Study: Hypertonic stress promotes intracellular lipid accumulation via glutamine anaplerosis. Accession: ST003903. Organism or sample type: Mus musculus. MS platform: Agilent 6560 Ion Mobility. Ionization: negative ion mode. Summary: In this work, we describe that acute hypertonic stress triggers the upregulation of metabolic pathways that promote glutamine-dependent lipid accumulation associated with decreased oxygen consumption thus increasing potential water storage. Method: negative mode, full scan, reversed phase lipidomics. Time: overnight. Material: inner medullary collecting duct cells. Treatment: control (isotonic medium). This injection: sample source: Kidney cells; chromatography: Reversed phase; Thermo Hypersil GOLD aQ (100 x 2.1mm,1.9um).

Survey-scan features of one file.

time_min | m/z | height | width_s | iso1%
6.60 | 299.0061 | 8.5e3 | 23 | -
6.60 | 353.0117 | 8.0e3 | 9 | -
6.60 | 709.0344 | 8.0e3 | 16 | -
6.60 | 305.0086 | 8.0e3 | 16 | -
6.61 | 359.0038 | 1.0e4 | 33 | -
6.63 | 463.0168 | 9.2e3 | 159 | -
6.63 | 273.0093 | 8.6e3 | 10 | -
6.66 | 355.0157 | 1.1e4 | 12 | -
6.68 | 230.9973 | 8.0e3 | 8 | -
6.70 | 299.2589 | 1.0e4 | 10 | -
6.70 | 349.0076 | 9.6e3 | 73 | -
6.70 | 441.0127 | 8.7e3 | 101 | -
6.71 | 324.9992 | 8.4e3 | 14 | -
6.73 | 445.3167 | 1.2e4 | 10 | -
6.73 | 367.0103 | 8.5e3 | 52 | -
6.76 | 264.9909 | 1.1e4 | 19 | -
6.76 | 317.0053 | 8.6e3 | 24 | -
6.78 | 620.3931 | 2.2e4 | 10 | 36
6.78 | 286.9996 | 1.2e4 | 90 | -
6.78 | 501.0212 | 8.9e3 | 117 | -
6.78 | 230.9876 | 8.0e3 | 19 | -
6.79 | 245.0010 | 8.1e3 | 47 | -
6.81 | 267.2328 | 1.1e4 | 8 | -
6.81 | 395.0114 | 9.4e3 | 135 | -
6.81 | 389.0100 | 9.0e3 | 98 | -
6.81 | 491.0217 | 7.9e3 | 5 | -
6.83 | 251.0111 | 8.6e3 | 9 | -
6.86 | 242.9909 | 1.1e4 | 17 | -
6.86 | 333.0090 | 1.0e4 | 80 | -
6.86 | 267.0017 | 8.4e3 | 39 | -
6.89 | 274.9966 | 8.7e3 | 25 | -
6.89 | 393.0113 | 8.5e3 | 55 | -
6.91 | 303.0047 | 8.1e3 | 24 | -
6.93 | 317.0018 | 8.9e3 | 23 | -
6.93 | 218.9883 | 7.9e3 | 12 | -
6.94 | 437.3034 | 1.8e4 | 9 | 30
6.94 | 353.0074 | 9.3e3 | 162 | -
6.94 | 321.0078 | 9.1e3 | 87 | -
6.96 | 371.0071 | 8.2e3 | 13 | -
6.99 | 276.9952 | 1.0e4 | 39 | -
7.01 | 271.0035 | 8.3e3 | 22 | -
7.03 | 359.0053 | 9.0e3 | 20 | -
7.04 | 254.9878 | 9.3e3 | 70 | -
7.04 | 321.0101 | 8.3e3 | 9 | -
7.06 | 580.3981 | 1.0e4 | 11 | -
7.08 | 274.9995 | 8.4e3 | 11 | -
7.08 | 441.0090 | 7.8e3 | 8 | -
7.09 | 264.9952 | 9.8e3 | 10 | -
7.09 | 286.9937 | 8.9e3 | 7 | -
7.14 | 242.9893 | 1.3e4 | 20 | -
7.14 | 337.0069 | 1.1e4 | 25 | -
7.14 | 276.9982 | 9.3e3 | 15 | -
7.16 | 401.0095 | 1.3e4 | 83 | -
7.16 | 269.0015 | 1.1e4 | 202 | -
7.16 | 359.0023 | 9.4e3 | 24 | -
7.16 | 293.0024 | 9.0e3 | 13 | -
7.16 | 315.0083 | 8.6e3 | 23 | -
7.16 | 228.9912 | 8.6e3 | 139 | -
7.16 | 254.9919 | 8.5e3 | 8 | -
7.18 | 297.0015 | 9.6e3 | 80 | -
7.18 | 329.0061 | 9.2e3 | 39 | -
7.18 | 353.0105 | 8.8e3 | 14 | -
7.18 | 295.0021 | 8.1e3 | 10 | -
7.18 | 313.0781 | 7.8e3 | 4 | -
7.19 | 411.0122 | 9.1e3 | 45 | -
7.19 | 393.0093 | 8.5e3 | 21 | -
7.21 | 264.9909 | 8.5e3 | 6 | -
7.21 | 377.0121 | 8.5e3 | 16 | -
7.23 | 638.5767 | 8.5e3 | 5 | -
7.24 | 415.2865 | 9.7e3 | 8 | -
7.28 | 483.0194 | 9.8e3 | 59 | -
7.28 | 367.0097 | 9.7e3 | 55 | -
7.28 | 459.0179 | 8.6e3 | 182 | -
7.28 | 521.0227 | 8.4e3 | 117 | -
7.28 | 233.0047 | 7.8e3 | 7 | -
7.29 | 321.0112 | 9.5e3 | 6 | -
7.29 | 304.9971 | 9.2e3 | 9 | -
7.29 | 250.9943 | 8.5e3 | 17 | -
7.31 | 411.3476 | 9.9e3 | 29 | -
7.31 | 263.0105 | 8.2e3 | 6 | -
7.31 | 299.0066 | 8.2e3 | 9 | -
7.31 | 326.1879 | 7.8e3 | 5 | -
7.31 | 254.9967 | 7.8e3 | 11 | -
7.33 | 155.0713 | 1.3e4 | 32 | -
7.33 | 551.4668 | 1.1e4 | 26 | -
7.33 | 293.2485 | 8.9e3 | 7 | -
7.33 | 257.1388 | 8.8e3 | 84 | -
7.33 | 843.0503 | 8.6e3 | 175 | -
7.33 | 139.0764 | 8.0e3 | 33 | -
7.33 | 951.0593 | 7.8e3 | 183 | -
7.39 | 146.9659 | 1.6e4 | 79 | -
7.39 | 359.0028 | 8.8e3 | 7 | -
7.41 | 287.0006 | 1.1e4 | 31 | -
7.41 | 337.0080 | 9.2e3 | 19 | -
7.41 | 225.0004 | 7.9e3 | 11 | -
7.42 | 691.6054 | 1.2e4 | 5 | -
7.42 | 331.0047 | 1.1e4 | 130 | -
7.42 | 158.9768 | 1.0e4 | 22 | -
7.42 | 218.9881 | 9.0e3 | 30 | -
7.44 | 483.0170 | 1.1e4 | 11 | -
7.44 | 267.0067 | 9.2e3 | 6 | -
7.44 | 365.0147 | 8.9e3 | 9 | -
7.46 | 475.0195 | 9.5e3 | 192 | -
7.46 | 555.0245 | 9.4e3 | 213 | -
7.46 | 305.0067 | 9.0e3 | 21 | -
7.46 | 230.9977 | 8.1e3 | 12 | -
7.47 | 173.0453 | 1.4e4 | 29 | -
7.47 | 399.0122 | 1.2e4 | 171 | -
7.47 | 445.0167 | 1.1e4 | 115 | -
7.47 | 571.0281 | 1.0e4 | 182 | -
7.47 | 501.0243 | 9.3e3 | 27 | -
7.47 | 233.0042 | 8.5e3 | 66 | -
7.49 | 231.0873 | 1.1e4 | 27 | -
7.49 | 581.0253 | 1.1e4 | 113 | -
7.49 | 557.0273 | 1.1e4 | 97 | -
7.49 | 242.9879 | 1.0e4 | 21 | -
7.49 | 385.0107 | 1.0e4 | 151 | -
7.49 | 317.1597 | 9.7e3 | 31 | -
7.49 | 361.0098 | 9.7e3 | 88 | -
7.49 | 635.0326 | 8.8e3 | 128 | -
7.51 | 994.5884 | 1.4e4 | 6 | 69
7.51 | 357.1887 | 1.3e4 | 22 | -
7.51 | 499.0192 | 1.3e4 | 321 | -
7.51 | 387.2018 | 1.2e4 | 25 | -
7.51 | 373.1862 | 1.1e4 | 28 | -
7.51 | 447.0187 | 1.1e4 | 100 | -
7.51 | 279.0039 | 9.9e3 | 79 | -
7.51 | 341.1847 | 9.9e3 | 7 | -
7.51 | 199.0019 | 9.8e3 | 57 | -
7.51 | 313.0061 | 9.7e3 | 139 | -
7.51 | 293.1774 | 9.5e3 | 23 | -
7.51 | 287.1169 | 9.4e3 | 27 | -
7.51 | 393.0122 | 9.1e3 | 18 | -
7.51 | 445.2435 | 9.0e3 | 25 | -
7.51 | 481.4253 | 8.9e3 | 40 | -
7.51 | 879.0536 | 8.4e3 | 240 | -
7.51 | 417.2123 | 8.4e3 | 10 | -
7.51 | 817.0484 | 8.3e3 | 130 | -
7.51 | 447.2227 | 8.3e3 | 26 | -
7.51 | 214.9949 | 8.2e3 | 115 | -
7.51 | 449.2362 | 8.2e3 | 10 | -
7.51 | 429.2114 | 8.1e3 | 20 | -
7.51 | 899.0555 | 8.1e3 | 166 | -
7.51 | 359.1698 | 8.0e3 | 11 | -
7.51 | 371.2060 | 7.8e3 | 25 | -
7.52 | 265.1476 | 2.0e4 | 8 | -
7.52 | 297.1528 | 1.8e4 | 8 | -
7.52 | 459.2294 | 1.6e4 | 13 | -
7.52 | 299.2591 | 1.4e4 | 11 | -
7.52 | 489.2735 | 1.4e4 | 25 | -
7.52 | 339.1997 | 1.3e4 | 8 | -
7.52 | 788.5439 | 1.2e4 | 167 | 66
7.52 | 431.2279 | 1.1e4 | 30 | -
7.52 | 641.0333 | 1.1e4 | 284 | -
7.52 | 215.0924 | 1.0e4 | 39 | -
7.52 | 111.0450 | 1.0e4 | 27 | -
7.52 | 185.0815 | 1.0e4 | 28 | -
7.52 | 355.2847 | 1.0e4 | 32 | -
7.52 | 415.2322 | 1.0e4 | 31 | -
7.52 | 403.1963 | 9.9e3 | 26 | -
7.52 | 315.1444 | 9.7e3 | 26 | -
7.52 | 509.4210 | 9.3e3 | 25 | -
7.52 | 127.0400 | 9.3e3 | 39 | -
7.52 | 263.0048 | 9.0e3 | 48 | -
7.52 | 813.0489 | 8.8e3 | 130 | -
7.52 | 389.1813 | 8.7e3 | 20 | -
7.52 | 245.1025 | 8.7e3 | 27 | -
7.52 | 381.1749 | 8.6e3 | 7 | -
7.52 | 229.0035 | 8.6e3 | 6 | -
7.52 | 461.2368 | 8.5e3 | 24 | -
7.52 | 129.9758 | 8.5e3 | 20 | -
7.52 | 667.5147 | 8.3e3 | 6 | -
7.52 | 475.2551 | 8.3e3 | 24 | -
7.52 | 267.0009 | 8.3e3 | 14 | -
7.52 | 371.1697 | 8.2e3 | 9 | -
7.52 | 481.3318 | 8.2e3 | 23 | -
7.52 | 347.0050 | 8.0e3 | 15 | -
7.52 | 397.3322 | 7.9e3 | 31 | -
7.52 | 433.2420 | 7.9e3 | 11 | -
7.54 | 329.1606 | 1.2e4 | 25 | -
7.54 | 273.1339 | 1.2e4 | 31 | -
7.54 | 551.3800 | 1.2e4 | 8 | -
7.54 | 345.1555 | 1.2e4 | 12 | -
7.54 | 666.5105 | 1.0e4 | 12 | -
7.54 | 1094.9299 | 9.8e3 | 95 | -
7.54 | 461.0185 | 9.4e3 | 164 | -
7.54 | 299.1497 | 9.4e3 | 32 | -
7.54 | 599.0268 | 9.4e3 | 158 | -
7.54 | 439.0140 | 9.3e3 | 151 | -
7.54 | 229.1441 | 9.0e3 | 87 | -
7.54 | 347.0087 | 8.6e3 | 63 | -
7.54 | 439.3791 | 8.4e3 | 24 | -
7.54 | 497.4204 | 7.9e3 | 9 | -
7.56 | 139.0069 | 1.2e4 | 24 | -
7.56 | 283.0043 | 1.0e4 | 74 | -
7.56 | 299.0037 | 9.6e3 | 14 | -
7.56 | 673.0360 | 9.3e3 | 139 | -
7.56 | 653.0406 | 8.1e3 | 11 | -
7.57 | 423.3841 | 2.3e4 | 11 | 30
7.57 | 669.4576 | 1.1e4 | 9 | -
7.57 | 547.0241 | 1.1e4 | 202 | -
7.57 | 345.0092 | 1.0e4 | 163 | -
7.57 | 327.0054 | 8.3e3 | 19 | -
7.59 | 361.0074 | 9.0e3 | 5 | -
7.61 | 727.0343 | 8.4e3 | 8 | -
7.62 | 319.2643 | 1.6e4 | 7 | -
7.62 | 427.0162 | 9.7e3 | 146 | -
7.64 | 387.0152 | 1.0e4 | 66 | -
7.64 | 254.9967 | 9.9e3 | 6 | -
7.64 | 265.0091 | 7.8e3 | 30 | -
7.67 | 521.0208 | 8.9e3 | 34 | -
7.71 | 325.2748 | 1.3e4 | 12 | -
7.71 | 427.3229 | 1.2e4 | 8 | -
7.71 | 533.2927 | 9.1e3 | 11 | -
7.72 | 266.9998 | 8.9e3 | 7 | -
7.74 | 274.9951 | 8.7e3 | 22 | -
7.76 | 242.9914 | 9.9e3 | 5 | -
7.79 | 369.0332 | 8.7e3 | 11 | -
7.81 | 303.0037 | 9.5e3 | 18 | -
7.81 | 645.0367 | 7.9e3 | 10 | -
7.82 | 337.0076 | 9.8e3 | 32 | -
7.84 | 508.3409 | 1.8e4 | 10 | 34
7.86 | 299.0026 | 1.0e4 | 55 | -
7.86 | 304.9969 | 9.1e3 | 11 | -
7.86 | 260.9968 | 8.3e3 | 33 | -
7.87 | 276.9974 | 1.1e4 | 52 | -
7.87 | 242.9876 | 1.0e4 | 11 | -
7.87 | 267.0016 | 8.7e3 | 27 | -
7.89 | 337.0000 | 9.0e3 | 12 | -
7.89 | 214.9962 | 7.8e3 | 25 | -
7.91 | 301.0029 | 9.5e3 | 5 | -
7.91 | 212.9973 | 7.8e3 | 170 | -
7.92 | 228.9911 | 7.9e3 | 29 | -
7.94 | 319.0055 | 1.2e4 | 13 | -
7.94 | 560.3722 | 1.1e4 | 9 | -
7.94 | 284.9983 | 1.0e4 | 15 | -
7.94 | 242.9917 | 1.0e4 | 9 | -
7.96 | 241.0076 | 1.2e4 | 140 | -
7.96 | 297.0027 | 1.0e4 | 58 | -
7.96 | 387.0119 | 9.4e3 | 10 | -
7.96 | 230.9872 | 8.3e3 | 8 | -
7.97 | 264.9917 | 1.1e4 | 72 | -
7.97 | 285.0014 | 1.0e4 | 76 | -
7.97 | 541.0256 | 9.7e3 | 174 | -
7.97 | 244.9973 | 9.5e3 | 12 | -
7.97 | 251.0035 | 9.2e3 | 37 | -
7.97 | 327.0023 | 8.7e3 | 10 | -
7.97 | 252.9911 | 8.1e3 | 49 | -
7.99 | 329.0059 | 1.0e4 | 78 | -
7.99 | 231.0043 | 9.4e3 | 8 | -
7.99 | 327.0060 | 7.9e3 | 23 | -
8.02 | 577.0316 | 1.0e4 | 8 | -
8.02 | 489.2724 | 9.8e3 | 16 | -
8.02 | 345.0112 | 9.6e3 | 10 | -
8.02 | 321.0105 | 9.4e3 | 7 | -
8.02 | 283.0052 | 9.4e3 | 29 | -
8.02 | 219.0041 | 8.9e3 | 83 | -
8.02 | 635.0338 | 8.4e3 | 14 | -
8.02 | 218.9880 | 8.3e3 | 49 | -
8.04 | 648.4243 | 1.4e4 | 10 | -
8.04 | 821.0483 | 9.1e3 | 330 | -
8.04 | 287.1169 | 8.2e3 | 7 | -
8.06 | 185.0278 | 1.7e4 | 10 | -
8.06 | 173.0455 | 1.2e4 | 12 | -
8.06 | 139.0067 | 8.8e3 | 9 | -
8.06 | 199.0039 | 8.4e3 | 5 | -
8.06 | 127.0401 | 8.3e3 | 19 | -
8.06 | 357.1908 | 8.3e3 | 14 | -
8.06 | 431.2278 | 8.1e3 | 24 | -
8.06 | 853.0506 | 8.0e3 | 139 | -
8.06 | 111.0451 | 7.9e3 | 15 | -
8.06 | 403.1969 | 7.7e3 | 12 | -
8.07 | 165.0189 | 1.6e4 | 10 | -
8.07 | 474.2858 | 1.5e4 | 13 | 46
8.07 | 453.3947 | 1.1e4 | 21 | -
8.07 | 407.0112 | 9.2e3 | 75 | -
8.07 | 231.0873 | 8.7e3 | 9 | -
8.07 | 265.1478 | 8.2e3 | 7 | -
8.07 | 251.0101 | 7.9e3 | 18 | -
8.11 | 379.0126 | 9.2e3 | 8 | -
8.11 | 458.4214 | 8.4e3 | 6 | -
8.14 | 389.2697 | 1.1e4 | 7 | -
8.14 | 459.0153 | 8.4e3 | 13 | -
8.15 | 325.0034 | 1.0e4 | 79 | -
8.15 | 315.0062 | 9.5e3 | 81 | -
8.19 | 483.0158 | 1.1e4 | 37 | -
8.19 | 250.9944 | 9.1e3 | 18 | -
8.19 | 407.0071 | 7.9e3 | 8 | -
8.20 | 560.3724 | 1.7e4 | 10 | 38
8.20 | 427.0152 | 9.2e3 | 22 | -
8.22 | 441.3383 | 1.2e4 | 8 | -
8.22 | 242.9916 | 1.2e4 | 12 | -
8.22 | 304.9982 | 1.0e4 | 20 | -
8.24 | 219.0001 | 8.8e3 | 9 | -
8.25 | 254.9881 | 9.4e3 | 13 | -
8.25 | 283.0037 | 8.8e3 | 29 | -
8.25 | 305.0204 | 8.4e3 | 21 | -
8.25 | 639.0268 | 8.1e3 | 12 | -
8.27 | 282.9980 | 8.2e3 | 14 | -
8.29 | 333.0110 | 1.1e4 | 16 | -
8.29 | 231.0047 | 9.2e3 | 19 | -
8.29 | 263.0041 | 8.6e3 | 5 | -
8.30 | 273.0105 | 1.1e4 | 41 | -
8.32 | 297.0037 | 8.8e3 | 26 | -
8.34 | 317.0049 | 1.1e4 | 95 | -
8.35 | 915.5985 | 1.5e4 | 8 | 61
8.35 | 244.9956 | 8.5e3 | 10 | -
8.37 | 441.0140 | 1.0e4 | 76 | -
8.37 | 337.0093 | 9.6e3 | 12 | -
8.40 | 276.9968 | 1.1e4 | 41 | -
8.40 | 242.9876 | 9.2e3 | 9 | -
8.40 | 271.0006 | 7.9e3 | 10 | -
8.44 | 582.4142 | 2.1e4 | 10 | 36
8.44 | 230.9879 | 9.7e3 | 22 | -
8.44 | 475.0161 | 8.0e3 | 6 | -
8.47 | 495.4417 | 1.5e4 | 10 | 41
8.55 | 289.0078 | 1.1e4 | 169 | -
8.62 | 274.9995 | 1.0e4 | 74 | -
8.67 | 254.9885 | 1.1e4 | 11 | -
8.69 | 242.9916 | 1.2e4 | 18 | -
8.69 | 337.0057 | 9.7e3 | 13 | -
8.70 | 305.0070 | 1.1e4 | 14 | -
8.70 | 298.9946 | 1.0e4 | 4 | -
8.70 | 329.0073 | 9.1e3 | 35 | -
8.70 | 311.0059 | 8.4e3 | 99 | -
8.72 | 289.0058 | 9.9e3 | 16 | -
8.72 | 283.0071 | 9.7e3 | 20 | -
8.72 | 251.0033 | 9.4e3 | 31 | -
8.72 | 479.0247 | 9.4e3 | 9 | -
8.72 | 267.0049 | 9.4e3 | 11 | -
8.72 | 792.5392 | 7.9e3 | 7 | -
8.74 | 808.5341 | 9.5e3 | 18 | -
8.74 | 214.9948 | 9.1e3 | 139 | -
8.74 | 553.0284 | 7.7e3 | 17 | -
8.75 | 834.5498 | 1.4e4 | 22 | -
8.75 | 593.4057 | 9.3e3 | 10 | -
8.77 | 158.9770 | 9.3e3 | 23 | -
8.77 | 461.0220 | 9.0e3 | 9 | -
8.79 | 753.0434 | 1.0e4 | 324 | -
8.79 | 767.0446 | 9.1e3 | 198 | -
8.80 | 1269.7649 | 1.8e4 | 7 | 75
8.80 | 185.0278 | 1.4e4 | 10 | -
8.80 | 777.0436 | 9.9e3 | 318 | -
8.80 | 395.2436 | 9.8e3 | 5 | -
8.80 | 297.0036 | 9.4e3 | 14 | -
8.80 | 459.2275 | 9.3e3 | 18 | -
8.80 | 127.0399 | 8.8e3 | 22 | -
8.80 | 387.2015 | 8.7e3 | 25 | -
8.80 | 357.1905 | 8.6e3 | 13 | -
8.80 | 431.2280 | 8.1e3 | 24 | -
8.80 | 1286.7549 | 7.9e3 | 4 | 90
8.82 | 165.0189 | 1.7e4 | 9 | -
8.82 | 173.0454 | 1.3e4 | 12 | -
8.82 | 369.0081 | 1.1e4 | 13 | -
8.82 | 373.1860 | 9.8e3 | 18 | -
8.82 | 553.4809 | 8.9e3 | 24 | -
8.82 | 929.0581 | 8.2e3 | 320 | -
8.82 | 909.0558 | 8.2e3 | 308 | -
8.84 | 559.0262 | 1.1e4 | 217 | -
8.84 | 139.0068 | 9.7e3 | 12 | -
8.84 | 603.0303 | 9.6e3 | 250 | -
8.84 | 799.0478 | 9.0e3 | 219 | -
8.84 | 523.4719 | 8.9e3 | 19 | -
8.84 | 935.0580 | 8.8e3 | 311 | -
8.84 | 254.9990 | 8.4e3 | 5 | -
8.84 | 415.2329 | 8.0e3 | 26 | -
8.84 | 299.1497 | 7.9e3 | 33 | -
8.85 | 505.3318 | 1.0e4 | 7 | -
8.85 | 818.5546 | 9.8e3 | 23 | -
8.85 | 489.2731 | 9.0e3 | 19 | -
8.87 | 545.0240 | 1.2e4 | 307 | -
8.87 | 775.0439 | 9.5e3 | 246 | -
8.88 | 337.0044 | 1.0e4 | 9 | -
8.88 | 283.0046 | 9.4e3 | 10 | -
8.90 | 471.0165 | 1.1e4 | 354 | -
8.90 | 393.0111 | 1.0e4 | 96 | -
8.90 | 489.0194 | 9.3e3 | 240 | -
8.90 | 835.5523 | 7.8e3 | 29 | -
8.92 | 313.0060 | 1.0e4 | 71 | -
8.92 | 853.0517 | 8.1e3 | 58 | -
8.93 | 305.0069 | 1.1e4 | 15 | -
8.93 | 303.0009 | 9.6e3 | 14 | -
8.95 | 461.0182 | 1.1e4 | 57 | -
8.95 | 267.0011 | 1.1e4 | 20 | -
8.95 | 571.0278 | 9.8e3 | 138 | -
8.95 | 146.9867 | 8.6e3 | 296 | -
8.97 | 303.0044 | 1.1e4 | 66 | -
9.00 | 286.9995 | 1.3e4 | 71 | -
9.00 | 413.0128 | 1.2e4 | 314 | -
9.00 | 304.9979 | 1.0e4 | 22 | -
9.02 | 397.0131 | 1.1e4 | 305 | -
9.02 | 276.9936 | 1.1e4 | 4 | -
9.02 | 271.0049 | 8.7e3 | 22 | -
9.03 | 285.0019 | 1.2e4 | 65 | -
9.03 | 275.0001 | 9.7e3 | 24 | -
9.03 | 199.0002 | 8.3e3 | 31 | -
9.03 | 745.0453 | 7.8e3 | 10 | -
9.05 | 254.9877 | 1.2e4 | 13 | -
9.05 | 379.0095 | 1.2e4 | 295 | -
9.05 | 228.9910 | 9.7e3 | 81 | -
